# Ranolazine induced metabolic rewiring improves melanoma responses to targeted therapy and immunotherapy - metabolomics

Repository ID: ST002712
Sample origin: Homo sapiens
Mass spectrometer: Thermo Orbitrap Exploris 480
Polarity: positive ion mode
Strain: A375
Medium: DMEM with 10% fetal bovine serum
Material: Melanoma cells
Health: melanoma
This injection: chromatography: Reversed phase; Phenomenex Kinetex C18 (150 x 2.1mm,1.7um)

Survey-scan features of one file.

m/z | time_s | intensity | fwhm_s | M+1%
395.039 | 37 | 7.1e4 | 1 | -
86.097 | 37 | 6.9e4 | 3 | -
873.334 | 37 | 9.9e5 | 2 | -
948.807 | 37 | 9.2e5 | 1 | 19
608.869 | 37 | 8.4e5 | 2 | -
941.321 | 37 | 5.7e5 | 1 | -
227.410 | 37 | 5.1e5 | 2 | -
847.327 | 37 | 4.1e5 | 1 | -
861.835 | 37 | 3.9e5 | 2 | 48
353.266 | 37 | 3.9e5 | 3 | 27
567.390 | 37 | 3.4e5 | 1 | -
304.261 | 37 | 3.1e5 | 3 | -
915.315 | 37 | 2.9e5 | 1 | 92
100.759 | 37 | 2.8e5 | 1 | -
609.371 | 37 | 2.8e5 | 1 | -
801.834 | 37 | 2.6e5 | 2 | 59
835.828 | 37 | 2.5e5 | 1 | -
963.817 | 37 | 2.4e5 | 1 | -
956.794 | 37 | 2.1e5 | 1 | -
320.256 | 37 | 1.9e5 | 3 | -
89.428 | 37 | 1.9e5 | 1 | -
195.099 | 37 | 1.7e5 | 2 | -
210.110 | 37 | 1.6e5 | 2 | -
78.096 | 38 | 9.4e5 | 2 | -
922.800 | 38 | 7.4e5 | 1 | 23
85.651 | 38 | 7.3e5 | 2 | -
601.384 | 38 | 7.3e5 | 1 | -
907.327 | 38 | 7.2e5 | 2 | 146
779.340 | 38 | 6.9e5 | 1 | 56
813.333 | 38 | 6.1e5 | 1 | 61
752.831 | 38 | 6.0e5 | 1 | -
93.205 | 38 | 5.5e5 | 2 | -
881.321 | 38 | 4.6e5 | 1 | 71
711.352 | 38 | 4.4e5 | 2 | 123
888.806 | 38 | 4.0e5 | 1 | -
684.844 | 38 | 3.9e5 | 1 | -
208.131 | 38 | 3.5e5 | 3 | -
383.204 | 38 | 3.3e5 | 3 | -
949.309 | 38 | 3.1e5 | 1 | -
574.876 | 38 | 3.0e5 | 1 | -
74.319 | 38 | 3.0e5 | 1 | -
81.874 | 38 | 3.0e5 | 1 | -
135.003 | 38 | 2.6e5 | 2 | -
616.857 | 38 | 2.4e5 | 1 | -
222.147 | 38 | 2.2e5 | 3 | -
270.978 | 38 | 2.2e5 | 2 | -
66.765 | 38 | 1.8e5 | 1 | -
532.895 | 38 | 1.8e5 | 2 | -
152.068 | 38 | 1.7e5 | 2 | -
185.115 | 38 | 1.7e5 | 3 | -
293.209 | 38 | 1.5e5 | 3 | -
139.048 | 38 | 1.3e5 | 2 | -
584.862 | 38 | 1.3e5 | 1 | -
106.951 | 38 | 7.8e5 | 2 | -
677.359 | 38 | 6.6e5 | 1 | 55
166.084 | 38 | 3.8e5 | 3 | -
178.059 | 38 | 2.3e5 | 2 | -
493.202 | 38 | 2.2e5 | 2 | -
462.862 | 38 | 2.2e5 | 1 | -
193.131 | 38 | 2.2e5 | 3 | -
122.925 | 38 | 2.2e5 | 1 | -
380.898 | 38 | 2.1e5 | 2 | -
278.245 | 38 | 1.9e5 | 3 | -
89.107 | 38 | 1.6e5 | 2 | -
381.298 | 38 | 1.5e5 | 2 | -
167.079 | 38 | 1.5e5 | 2 | -
182.115 | 38 | 1.5e5 | 3 | -
248.891 | 38 | 6.6e5 | 1 | -
227.408 | 38 | 6.2e5 | 2 | -
896.797 | 38 | 5.8e5 | 1 | -
278.923 | 38 | 4.9e5 | 1 | -
181.095 | 38 | 4.0e5 | 3 | -
197.101 | 38 | 3.5e5 | 2 | -
210.089 | 38 | 2.5e5 | 3 | -
666.825 | 38 | 1.5e5 | 2 | -
186.912 | 39 | 4.5e5 | 2 | -
200.041 | 39 | 3.0e5 | 2 | -
189.160 | 39 | 2.0e5 | 2 | -
304.826 | 39 | 7.7e5 | 1 | -
222.029 | 39 | 5.0e5 | 1 | -
150.932 | 39 | 5.0e5 | 1 | -
188.176 | 39 | 4.7e5 | 1 | -
246.868 | 39 | 3.8e5 | 1 | -
364.829 | 39 | 1.6e5 | 5 | -
224.865 | 39 | 9.2e5 | 1 | -
264.014 | 39 | 8.8e5 | 1 | -
210.888 | 39 | 8.4e5 | 1 | -
285.996 | 39 | 7.7e5 | 1 | -
268.894 | 39 | 4.3e5 | 1 | -
240.860 | 39 | 3.9e5 | 2 | -
112.896 | 39 | 3.3e5 | 1 | -
266.011 | 39 | 2.9e5 | 1 | -
182.902 | 39 | 1.3e5 | 5 | -
270.798 | 39 | 9.8e5 | 1 | -
260.862 | 39 | 9.4e5 | 2 | -
400.759 | 39 | 9.3e5 | 1 | -
428.700 | 39 | 9.0e5 | 1 | -
200.859 | 39 | 8.8e5 | 1 | -
546.614 | 39 | 8.7e5 | 1 | -
296.821 | 39 | 8.5e5 | 2 | -
